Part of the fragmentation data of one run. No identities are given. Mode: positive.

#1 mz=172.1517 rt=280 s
[128.106,100.0] [114.096,43.6] [142.125,38.4] [172.153,30.7] [155.106,23.2] [95.086,22.9] [156.136,13.4]

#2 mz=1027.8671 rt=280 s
[240.232,100.0] [343.296,54.3] [685.582,50.6] [686.589,21.5] [241.235,19.2] [344.300,12.8] [687.592,3.7] [345.300,2.8] [242.238,2.5] [1027.867,1.9] [365.280,1.5] [688.585,1.4]

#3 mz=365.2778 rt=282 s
[365.280,100.0] [240.239,31.1] [262.208,16.0] [307.275,11.9] [345.289,11.6] [167.070,10.5] [217.165,10.5] [151.104,9.4] [233.144,9.3] [241.235,8.6] [277.217,8.1] [121.102,7.6] [194.148,7.6] [160.115,6.9] [181.127,6.9] [209.158,6.7] [363.218,6.6] [126.049,6.5]

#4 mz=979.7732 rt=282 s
[240.233,100.0] [685.583,46.9] [343.297,45.1] [241.235,19.8] [686.584,15.5] [344.297,10.4] [687.582,5.3] [177.051,3.7] [365.284,3.5] [307.181,2.1] [561.318,2.0] [209.120,1.9] [210.048,1.9] [234.091,1.9] [238.168,1.7] [299.295,1.7] [436.161,1.7] [340.127,1.6]

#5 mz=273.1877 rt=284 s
[273.188,100.0] [187.111,4.1] [229.140,4.0] [255.174,3.7] [260.926,3.0] [245.252,1.5]

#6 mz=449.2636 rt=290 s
[449.263,100.0] [432.257,8.6] [175.076,6.7] [447.234,6.4] [431.271,6.4] [155.107,6.3] [176.119,6.0] [229.134,6.0] [160.136,5.9] [121.104,5.3] [153.092,5.3] [159.075,5.2] [447.297,5.1] [121.039,4.6] [163.071,4.6] [221.079,4.6] [231.095,4.5] [387.256,4.4]

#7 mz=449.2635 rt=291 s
[449.265,100.0] [195.103,24.3] [167.104,22.1] [431.256,20.1] [173.096,15.4] [207.136,14.8] [315.248,14.0] [301.154,13.4] [259.133,12.8] [394.279,12.8] [271.172,12.6] [140.078,12.4] [107.084,11.8] [139.116,11.8] [159.117,11.2] [361.195,11.2] [429.261,11.0] [335.119,10.3]

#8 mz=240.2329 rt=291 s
[240.229,100.0] [123.116,19.2] [111.113,15.4] [200.210,13.0] [223.101,11.8] [223.136,10.2] [183.171,10.0] [163.062,9.5] [123.081,7.1]

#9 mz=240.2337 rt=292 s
[240.235,100.0] [125.131,14.4] [205.193,14.4] [163.075,11.3] [157.092,11.2] [211.035,9.6] [181.156,9.4] [165.089,9.1] [193.162,8.9] [198.163,7.2] [179.104,7.0] [101.118,2.1]

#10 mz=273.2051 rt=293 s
[117.056,100.0] [256.266,88.4] [201.133,46.5] [104.074,44.2] [119.087,29.6] [271.168,29.1] [237.167,25.6] [225.077,24.4] [183.103,19.8] [239.289,16.3]

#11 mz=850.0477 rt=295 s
[807.997,100.0] [850.043,26.1] [808.996,18.2] [675.976,14.9] [523.959,9.0] [563.966,7.7] [543.952,7.1] [319.932,5.6] [431.940,5.2] [655.960,4.9] [583.963,4.1] [501.001,4.1] [810.020,4.0] [635.950,3.3] [292.910,3.3] [411.932,3.3] [471.970,3.0] [285.039,2.9]

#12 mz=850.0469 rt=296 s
[808.000,100.0] [850.050,43.6] [809.000,14.1] [675.978,6.6] [563.968,6.1] [543.965,5.4] [319.937,5.1] [236.963,4.7] [676.977,4.3] [299.927,4.2] [321.146,4.2] [431.935,4.1] [227.929,3.7] [175.991,3.6] [451.954,3.5] [256.970,3.3] [810.003,3.3] [595.261,3.0]

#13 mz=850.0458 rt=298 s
[807.998,100.0] [850.043,35.5] [675.980,17.6] [809.003,13.5] [563.969,7.1] [583.968,6.0] [299.161,4.8] [319.931,4.4] [248.913,4.3] [245.938,3.6] [338.932,3.5] [299.927,3.4] [291.940,3.3] [451.943,3.1] [655.981,3.1] [359.955,2.9] [232.928,2.7] [297.930,2.6]

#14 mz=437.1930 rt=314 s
[437.187,100.0] [435.288,57.8] [333.147,37.6] [351.160,37.4] [93.071,21.0] [165.068,19.9] [316.126,19.1] [365.227,19.1] [275.210,16.1] [423.235,13.4] [215.138,13.2] [413.131,12.6] [269.187,12.4] [334.179,12.1] [397.154,9.1] [356.150,8.6] [231.177,5.9] [166.018,5.4]

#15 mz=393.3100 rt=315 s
[126.051,100.0] [336.309,64.3] [290.241,62.9] [268.261,61.5] [313.172,60.1] [335.301,59.5] [189.114,54.6] [170.116,44.8] [183.097,41.3] [391.204,41.3] [299.233,36.4] [357.231,31.5] [215.136,28.0] [321.239,28.0] [225.968,25.9] [287.258,25.9] [377.255,25.9] [257.741,24.5]

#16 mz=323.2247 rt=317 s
[179.076,100.0] [97.099,77.5] [85.099,58.8] [111.118,55.4] [157.063,49.6] [259.168,47.5] [180.076,47.1] [221.117,46.7] [249.160,37.9] [165.059,35.8] [113.132,35.0] [208.107,35.0] [83.087,33.4] [261.218,32.1] [243.150,31.3] [157.093,30.4] [247.132,30.4] [225.118,28.8]

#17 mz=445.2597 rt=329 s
[305.269,100.0] [306.270,17.2] [349.296,10.2] [133.089,6.0] [171.124,5.0] [307.282,4.5] [169.124,4.2] [363.249,4.1] [225.126,3.9] [161.130,3.9] [89.062,3.8] [369.179,3.5] [151.100,3.0] [378.232,3.0] [195.121,2.9] [345.281,2.9] [315.127,2.9] [385.243,2.9]

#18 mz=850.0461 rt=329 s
[808.001,100.0] [850.046,42.1] [809.001,21.1] [675.977,16.3] [327.255,11.2] [371.281,8.1] [407.207,7.7] [451.955,5.4] [451.227,5.3] [299.936,4.1] [319.931,3.7] [655.959,3.6] [809.998,3.6] [408.207,3.5] [635.964,3.4] [429.191,3.0] [328.259,3.0] [848.505,3.0]

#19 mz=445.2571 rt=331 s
[305.268,100.0] [306.268,18.1] [349.289,12.1] [133.084,9.1] [195.122,7.5] [307.277,6.5] [151.094,4.5] [443.272,4.3] [125.993,4.0] [109.099,3.8] [366.327,3.6] [383.292,3.5] [409.311,3.4] [350.301,3.1] [163.150,3.1] [353.239,2.9] [275.078,2.8] [196.122,2.7]

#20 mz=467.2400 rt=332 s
[327.251,100.0] [407.208,88.3] [328.256,17.6] [408.210,10.5] [387.245,7.8] [385.296,6.1] [423.170,5.6] [424.190,4.5] [425.165,4.1] [329.257,4.0] [409.200,3.5] [143.012,3.4] [388.251,3.3] [182.156,3.3] [367.394,3.3] [167.105,3.2] [363.226,3.2] [407.110,3.2]

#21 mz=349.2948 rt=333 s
[349.298,100.0] [195.124,47.7] [89.058,33.5] [177.112,16.7] [133.086,13.9] [196.128,9.8] [243.237,7.9] [199.216,5.7] [90.064,5.4] [305.266,5.4] [151.096,5.2] [117.096,5.0] [85.117,4.8] [273.146,4.1] [197.128,3.8] [203.105,3.6] [288.276,3.5] [155.183,3.4]

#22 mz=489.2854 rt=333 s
[349.295,100.0] [350.296,30.6] [195.123,20.2] [410.346,13.8] [393.319,11.5] [239.146,10.7] [351.305,8.2] [133.086,7.5] [429.260,5.0] [394.321,4.8] [177.112,3.9] [407.343,3.7] [444.165,3.3] [134.095,3.0] [89.059,2.7] [179.103,2.4] [409.353,2.4] [186.990,2.3]

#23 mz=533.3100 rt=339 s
[454.373,100.0] [393.322,71.6] [437.348,60.0] [394.326,13.4] [133.085,13.0] [455.377,12.7] [239.149,11.5] [243.229,10.7] [283.177,10.5] [177.113,10.4] [438.350,6.0] [199.206,5.2] [452.351,3.7] [439.356,3.2] [473.285,3.1] [517.362,2.8] [455.287,2.8] [395.328,2.7]

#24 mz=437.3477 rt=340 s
[437.351,100.0] [177.114,28.1] [283.177,22.9] [133.089,17.2] [243.230,13.3] [199.168,12.1] [199.209,12.1] [89.058,10.3] [161.113,5.2] [85.104,5.1] [195.124,4.9] [134.087,4.8] [143.108,4.5] [267.214,4.3] [107.086,4.2] [349.301,3.9] [99.120,3.6] [217.088,3.6]

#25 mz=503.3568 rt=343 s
[503.355,100.0] [277.222,5.7] [123.041,4.5] [233.149,4.5] [140.078,4.3] [395.276,4.0] [250.146,3.8] [484.351,3.5] [137.135,3.4] [241.197,3.4] [403.240,3.4] [467.304,3.1] [340.214,3.0] [349.212,2.7] [500.369,2.6] [501.398,2.6] [317.265,2.5] [419.221,2.5]

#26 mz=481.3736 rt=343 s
[481.370,100.0] [89.060,68.4] [133.087,44.3] [136.120,39.6] [296.311,35.8] [161.129,33.5] [287.263,33.0] [221.154,32.5] [377.138,32.1] [197.098,30.2] [393.321,30.2] [283.141,29.7] [328.207,28.3] [379.268,28.3] [399.294,28.3] [463.343,27.8] [193.117,27.4] [179.108,26.4]

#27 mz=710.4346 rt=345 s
[630.482,100.0] [631.487,43.3] [133.085,22.2] [635.432,16.2] [569.428,13.4] [243.233,11.1] [613.452,10.6] [632.481,9.8] [177.113,9.7] [199.207,6.9] [570.432,6.2] [117.090,4.3] [614.479,4.1] [89.056,3.7] [283.187,3.6] [459.278,3.5] [566.818,2.8] [175.099,2.8]

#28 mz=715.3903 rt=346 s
[635.430,100.0] [636.435,54.9] [443.203,22.8] [341.267,12.9] [319.280,7.5] [181.132,7.3] [210.161,7.1] [342.268,7.0] [123.081,6.6] [145.102,6.4] [100.045,6.1] [99.077,5.8] [182.082,5.5] [279.175,5.5] [399.236,5.4] [133.098,5.3] [221.132,5.3] [265.174,5.3]

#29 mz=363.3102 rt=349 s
[363.305,100.0] [195.121,68.1] [95.089,29.9] [99.086,22.7] [185.129,17.0] [89.060,16.4] [156.109,15.5] [196.131,15.2] [199.130,14.9] [348.270,14.7] [200.191,13.5] [150.099,12.1] [301.274,11.5] [145.099,10.6] [197.241,8.9] [279.146,8.9] [201.010,4.9] [162.180,4.0]

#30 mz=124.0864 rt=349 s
[124.088,100.0] [78.720,7.1]

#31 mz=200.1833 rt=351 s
[128.106,100.0] [142.128,76.9] [154.128,71.1] [156.141,69.4] [184.174,63.6] [181.156,42.1] [102.087,28.9] [100.133,16.5] [170.150,11.6]

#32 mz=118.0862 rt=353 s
[118.087,100.0] [100.048,14.1]

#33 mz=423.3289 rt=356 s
[283.171,100.0] [133.083,86.7] [89.062,43.6] [99.114,42.6] [407.334,38.8] [193.117,36.0] [233.175,34.6] [115.070,33.2] [361.166,32.2] [319.285,30.8] [379.198,30.8] [198.983,30.3] [177.105,28.9] [380.171,26.5] [405.293,25.6] [237.151,25.1] [399.165,25.1] [404.282,25.1]

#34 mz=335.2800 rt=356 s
[335.283,100.0] [195.123,89.3] [133.090,53.2] [89.062,19.7] [291.186,19.2] [107.081,18.9] [99.118,17.2] [151.114,15.5] [229.224,15.5] [261.211,15.5] [289.183,15.1] [171.016,14.8] [214.175,12.9] [288.129,12.6] [149.127,12.4] [151.089,11.7] [178.108,11.4] [205.119,11.4]

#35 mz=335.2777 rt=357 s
[335.275,100.0] [195.123,74.6] [129.058,32.1] [107.067,28.3] [243.206,26.8] [133.086,26.1] [89.063,17.3] [135.114,16.4] [244.178,15.0] [289.180,11.1] [291.199,10.2] [301.230,10.0] [247.216,9.5] [238.226,9.3] [237.159,7.7] [185.189,7.1] [229.212,6.2] [295.202,6.2]

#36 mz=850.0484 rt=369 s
[807.999,100.0] [850.049,29.0] [809.001,14.1] [675.984,8.4] [809.999,6.6] [320.915,4.5] [543.958,4.0] [693.985,3.8] [359.944,3.3] [563.951,3.2] [223.136,2.5] [313.209,2.4] [369.966,2.4] [319.935,2.2] [583.983,2.2] [461.001,2.2] [561.324,2.1] [245.943,2.1]

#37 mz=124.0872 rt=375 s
[124.087,100.0] [123.964,32.6] [123.091,17.8] [124.119,12.6]

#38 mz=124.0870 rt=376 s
[124.087,100.0] [105.962,3.9]

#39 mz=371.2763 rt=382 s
[371.275,100.0] [268.265,14.6] [351.219,9.9] [107.090,4.4] [364.191,3.2] [313.233,2.7] [279.208,2.5] [279.271,2.3] [289.182,2.2] [205.191,1.8] [323.129,1.8] [369.262,1.7] [295.217,1.7] [273.282,1.4] [285.249,1.4] [369.216,1.4] [269.266,1.2] [355.279,1.2]

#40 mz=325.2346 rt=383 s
[325.233,100.0] [293.211,40.5] [235.205,18.7] [203.124,15.0] [125.096,14.6] [109.101,13.6] [99.078,12.4] [157.100,9.4] [283.256,9.4] [171.109,7.7] [323.250,7.7] [307.218,7.4] [119.082,7.2] [121.099,7.0] [126.098,6.9] [320.151,6.7] [213.100,6.3] [179.097,5.8]

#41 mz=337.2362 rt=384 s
[337.234,100.0] [85.099,19.2] [205.164,12.0] [179.108,10.8] [319.242,10.1] [291.204,10.0] [305.232,9.7] [89.061,7.9] [293.239,7.9] [319.297,7.8] [233.190,6.0] [198.054,5.5] [264.205,5.4] [335.206,4.8] [135.130,2.9] [291.157,2.7]

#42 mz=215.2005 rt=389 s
[215.198,100.0] [109.100,8.6] [101.058,7.5] [140.108,7.3] [123.118,6.2] [172.101,6.0] [95.087,5.8] [125.102,5.5]

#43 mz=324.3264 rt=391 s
[293.207,100.0] [277.209,29.9] [305.248,29.7] [241.193,19.5] [109.099,18.9] [294.212,18.7] [153.099,15.2] [307.266,15.2] [99.080,14.6] [169.158,14.4] [241.212,14.4] [278.226,14.2] [151.112,13.2] [95.087,13.0] [107.051,12.6] [265.245,12.2] [279.243,12.0] [283.207,11.4]

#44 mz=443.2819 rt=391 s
[303.286,100.0] [383.246,87.4] [107.071,79.7] [187.025,63.7] [304.288,25.5] [133.088,23.9] [85.101,18.0] [151.099,17.6] [384.260,15.6] [364.344,15.3] [227.205,14.1] [209.189,12.6] [315.183,12.6] [441.313,11.9] [160.976,11.7] [199.093,10.7] [297.269,10.7] [143.076,10.5]

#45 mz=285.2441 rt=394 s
[285.245,100.0] [237.185,16.7] [168.144,15.6] [95.089,15.0] [256.259,14.6] [110.107,14.3] [131.087,13.9] [229.215,12.9] [268.231,12.7] [126.101,12.2] [249.184,12.0] [248.242,11.4] [249.225,11.4] [149.140,11.0] [225.216,10.1] [181.199,9.7] [266.256,9.7] [211.196,9.3]

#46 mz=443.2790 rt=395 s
[303.288,100.0] [187.027,89.4] [107.071,61.7] [383.242,56.7] [151.099,36.5] [304.290,25.1] [209.188,24.5] [108.074,22.6] [227.205,21.5] [191.185,20.7] [384.260,20.2] [347.313,19.6] [231.047,17.2] [382.305,14.8] [364.348,14.1] [177.118,12.8] [425.335,12.8] [193.128,11.7]

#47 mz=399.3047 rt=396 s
[399.306,100.0] [296.293,20.0] [309.278,11.3] [187.027,7.7] [397.268,7.1] [129.067,6.2] [99.114,5.9] [397.194,5.4] [397.302,5.0] [108.074,4.8] [379.293,4.8] [299.153,4.2] [133.079,4.1] [187.111,4.1] [191.178,4.1] [123.116,4.0] [199.078,3.7] [303.283,3.7]

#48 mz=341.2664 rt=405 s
[339.249,100.0] [125.094,86.5] [135.118,71.6] [105.025,69.5] [325.248,58.9] [151.112,48.9] [169.121,46.8] [201.153,44.0] [293.200,42.6] [231.209,40.4] [302.097,40.4] [296.294,39.7] [159.111,36.2] [123.114,35.5] [240.229,30.5] [323.205,28.4] [176.145,27.0] [209.150,27.0]

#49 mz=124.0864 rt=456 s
[124.086,100.0] [123.965,11.9] [123.121,5.6] [123.089,3.1] [124.037,2.9] [124.124,0.7]

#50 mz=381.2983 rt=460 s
[381.294,100.0] [379.276,7.2] [379.312,3.3] [335.299,3.2] [207.089,2.8] [121.100,2.8] [237.074,2.6] [141.094,2.5] [363.297,2.5] [142.093,2.4] [79.051,2.1] [208.138,2.1] [156.144,2.1] [233.186,1.9] [151.111,1.8] [155.105,1.8] [179.144,1.8] [227.144,1.8]

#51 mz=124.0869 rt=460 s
[124.087,100.0] [83.062,5.2]

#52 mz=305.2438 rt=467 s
[305.241,100.0] [176.082,9.1] [257.186,6.5] [205.080,6.2] [265.238,6.2] [303.100,5.5] [269.126,5.4]

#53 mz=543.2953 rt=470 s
[543.296,100.0] [289.277,3.1] [423.346,2.6] [271.261,2.6] [157.075,2.5] [253.253,2.4] [424.346,2.2] [463.342,2.1] [171.112,2.1] [425.195,1.8] [496.359,1.8] [272.262,1.8] [540.411,1.8] [117.089,1.7] [239.119,1.7] [335.220,1.7] [88.045,1.6] [263.146,1.6]

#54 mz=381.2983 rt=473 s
[205.131,100.0] [193.076,89.2] [365.364,87.7] [287.234,80.0] [379.133,73.9] [247.248,67.7] [301.136,61.5] [379.238,61.5] [365.314,58.5] [183.102,55.4] [239.236,46.1] [211.814,27.7] [127.071,24.6]

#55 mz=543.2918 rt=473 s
[543.295,100.0] [540.423,8.7] [463.402,6.5] [465.421,5.8] [261.185,5.2] [223.106,5.1] [540.378,4.8] [313.311,4.4] [281.244,4.2] [271.252,3.9] [239.154,3.5] [497.286,3.5] [278.245,3.3] [508.408,3.3] [200.172,3.1] [224.169,3.1] [293.205,3.1] [225.266,3.0]

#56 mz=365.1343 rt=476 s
[363.317,100.0] [149.027,82.4] [323.265,68.1] [97.064,61.5] [247.094,60.4] [162.910,57.1] [363.249,35.1] [363.165,26.4]

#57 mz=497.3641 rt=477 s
[497.359,100.0] [381.277,64.5] [419.373,61.8] [382.283,25.6] [495.353,22.7] [439.321,20.7] [153.097,20.5] [311.256,16.3] [456.348,15.2] [413.310,12.7] [495.385,11.3] [388.282,10.9] [149.057,10.7] [480.456,10.7] [423.289,10.4] [259.236,9.9] [380.262,9.9] [429.803,9.9]

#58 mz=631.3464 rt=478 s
[631.348,100.0] [511.390,6.6] [629.413,5.1] [512.399,4.7] [318.168,3.3] [125.139,3.1] [611.581,2.8] [287.152,2.7] [321.254,2.7] [513.390,2.7] [247.132,2.6] [381.223,2.5] [96.048,2.5] [551.451,2.5] [140.076,2.4] [263.122,2.4] [264.134,2.4] [357.170,2.2]

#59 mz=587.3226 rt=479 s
[587.323,100.0] [317.167,14.4] [585.411,13.3] [507.417,12.6] [584.407,10.9] [508.425,10.3] [197.150,9.0] [508.376,8.1] [483.381,7.7] [315.236,7.2] [471.355,7.2] [202.163,7.0] [585.569,6.8] [463.337,6.5] [295.189,6.4] [313.282,6.0] [470.375,6.0] [233.196,5.9]

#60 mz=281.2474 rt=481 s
[281.251,100.0] [217.199,33.6] [165.124,32.3] [247.238,21.5] [91.054,20.2] [109.031,18.7] [161.138,18.2] [123.083,17.2] [155.102,16.9] [249.224,16.7] [235.212,13.9] [184.890,13.6] [110.104,12.9] [264.273,12.6] [171.136,11.6] [279.120,11.1] [263.160,10.9] [151.141,9.9]

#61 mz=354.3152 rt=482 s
[354.319,100.0] [331.298,84.5] [332.305,72.0] [285.257,47.6] [169.139,39.9] [293.286,29.8] [273.265,29.2] [295.280,27.4] [315.285,26.2] [329.275,25.0] [308.280,23.2] [314.259,23.2] [165.121,22.6] [253.252,22.0] [352.319,22.0] [132.995,14.3] [307.259,7.1] [231.276,6.5]

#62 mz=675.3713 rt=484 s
[675.374,100.0] [673.449,31.7] [555.423,10.7] [556.430,4.6] [616.451,2.5] [595.492,2.4] [215.149,2.1] [337.108,2.0] [615.454,1.9] [375.258,1.8] [596.494,1.7] [223.140,1.7] [255.201,1.7] [243.119,1.6] [239.094,1.6] [573.373,1.5] [657.456,1.5] [255.124,1.4]

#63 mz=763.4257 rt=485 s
[763.426,100.0] [643.474,8.5] [761.495,7.6] [644.463,2.5] [133.085,1.9] [184.079,1.9] [729.553,1.5] [760.523,1.5] [683.513,1.4] [239.139,1.4] [249.107,1.3] [434.302,1.3] [173.139,1.3] [199.151,1.3] [201.134,1.3] [210.146,1.3] [377.217,1.3] [269.247,1.2]

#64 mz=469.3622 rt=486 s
[469.368,100.0] [451.356,77.7] [201.164,39.7] [193.125,36.8] [135.075,32.6] [467.257,31.0] [177.166,29.3] [221.140,29.3] [187.099,28.5] [205.161,28.5] [467.290,27.7] [139.039,26.9] [263.204,26.4] [153.092,26.0] [203.178,24.4] [187.148,23.6] [467.330,23.6] [257.240,22.3]

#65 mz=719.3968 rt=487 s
[719.398,100.0] [717.480,5.0] [599.456,4.9] [600.439,3.1] [639.512,2.8] [189.111,2.1] [184.075,2.0] [183.121,2.0] [177.107,1.8] [537.287,1.7] [170.062,1.5] [299.253,1.5] [418.239,1.4] [179.105,1.4] [281.189,1.4] [310.165,1.3] [685.496,1.3] [716.450,1.3]

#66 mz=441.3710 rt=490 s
[441.367,100.0] [240.235,24.4] [423.345,16.5] [425.320,11.7] [161.135,10.3] [353.207,9.4] [145.106,8.8] [246.178,8.8] [262.115,8.8] [153.086,8.7] [136.119,8.4] [439.421,7.8] [310.125,7.5] [271.237,7.3] [425.375,7.1] [165.092,7.0] [213.168,6.5] [287.236,6.5]

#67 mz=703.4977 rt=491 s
[703.492,100.0] [401.222,2.9] [700.472,2.9] [419.224,2.8] [560.322,2.8] [133.083,2.5] [184.077,2.5] [337.199,2.5] [701.495,2.4] [191.115,2.4] [695.492,2.3] [245.139,2.2] [671.462,2.1] [199.090,2.1] [233.118,2.1] [229.148,2.1] [283.173,2.1] [158.967,1.9]

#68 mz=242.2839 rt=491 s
[242.285,100.0] [199.142,1.3]

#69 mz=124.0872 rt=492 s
[124.086,100.0] [83.060,1.5]

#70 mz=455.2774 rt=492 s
[455.271,100.0] [153.127,7.9] [125.060,6.9] [395.208,6.9] [113.055,6.7] [293.288,5.3] [163.077,5.2] [179.103,5.2] [277.202,5.2] [331.266,5.2] [111.076,5.0] [414.269,4.4] [217.131,4.3] [263.172,4.1] [305.230,4.1] [327.243,4.0] [143.070,4.0] [197.114,3.7]

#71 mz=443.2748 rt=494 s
[443.272,100.0] [427.347,31.1] [441.213,13.4] [109.066,13.1] [191.185,11.4] [165.082,10.8] [359.024,10.8] [203.183,10.5] [220.213,10.4] [392.314,10.4] [293.139,9.6] [213.169,9.4] [144.071,9.0] [97.061,8.8] [99.080,8.5] [151.065,8.5] [441.275,8.5] [268.270,8.2]

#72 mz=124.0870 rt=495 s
[124.086,100.0] [105.951,1.1]

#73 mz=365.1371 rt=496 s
[365.140,100.0] [154.098,18.5] [85.109,14.5] [363.253,13.4] [171.080,13.0] [305.132,12.5] [289.138,11.9] [347.330,9.4] [363.326,7.4] [319.180,7.0] [350.292,4.5] [333.933,3.8]

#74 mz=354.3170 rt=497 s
[327.286,100.0] [331.300,82.6] [293.283,46.5] [313.299,45.1] [261.231,44.1] [78.004,43.2] [251.121,34.3] [214.097,33.8] [332.299,33.3] [97.102,32.4] [294.274,30.5] [124.121,29.6] [131.091,29.6] [227.206,29.1] [311.299,26.3] [273.262,24.9] [183.167,23.0] [101.040,22.5]

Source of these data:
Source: Homo sapiens
Instrument: maXis
Preparation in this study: Skin swabs from face locations; LC-MS/MS on a maXis QTOF instrument.
Treatment: Colgate facial cleanser
Material: facial skin swab
Time: day 14, 24 hours after use
Title: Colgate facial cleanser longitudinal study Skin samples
